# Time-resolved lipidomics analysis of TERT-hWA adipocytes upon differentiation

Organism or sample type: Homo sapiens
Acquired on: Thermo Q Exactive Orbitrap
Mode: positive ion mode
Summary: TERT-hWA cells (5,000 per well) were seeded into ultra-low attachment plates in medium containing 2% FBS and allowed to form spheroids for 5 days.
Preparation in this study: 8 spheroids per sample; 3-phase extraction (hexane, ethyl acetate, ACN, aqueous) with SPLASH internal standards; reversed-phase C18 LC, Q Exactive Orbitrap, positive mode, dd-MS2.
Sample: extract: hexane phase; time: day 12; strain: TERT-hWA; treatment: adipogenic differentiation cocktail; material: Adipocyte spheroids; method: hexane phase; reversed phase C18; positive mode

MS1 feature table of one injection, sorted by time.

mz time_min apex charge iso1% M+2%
836.583 10.17 9.6e4 1 68 -
385.235 10.17 3.4e4 - - -
337.235 10.17 3.0e4 - - -
519.440 10.22 5.8e4 - - -
281.173 10.22 5.0e4 - - -
791.493 10.22 4.1e4 - - -
335.221 10.22 3.5e4 - - -
588.406 10.26 2.9e5 1 37 -
553.424 10.26 2.9e5 1 45 -
622.505 10.26 5.1e4 - - -
359.859 10.26 4.0e4 - - -
694.833 10.26 3.9e4 - - -
408.311 10.26 3.8e4 - - -
673.503 10.26 3.6e4 - - -
286.274 10.26 3.1e4 - - -
283.151 10.26 3.0e4 - - -
393.316 10.31 3.4e5 1 36 -
576.500 10.31 2.4e5 1 43 -
337.253 10.31 9.9e4 - - -
635.444 10.31 8.8e4 - - -
514.484 10.31 4.9e4 - - -
562.541 10.31 4.1e4 - - -
267.158 10.31 3.8e4 - - -
350.987 10.31 3.5e4 - - -
549.413 10.31 2.8e4 - - -
699.797 10.31 2.8e4 - - -
328.248 10.31 2.5e4 - - -
696.578 10.35 7.8e4 - - -
573.850 10.35 7.5e4 - - -
641.838 10.35 5.2e4 - - -
271.116 10.35 4.6e4 - - -
548.505 10.35 4.3e4 - - -
299.147 10.35 4.3e4 - - -
563.822 10.35 4.1e4 - - -
269.136 10.35 3.9e4 - - -
414.313 10.35 3.8e4 - - -
896.798 10.35 3.6e4 - - -
542.515 10.35 3.4e4 - - -
786.610 10.35 3.2e4 - - -
964.787 10.35 3.0e4 - - -
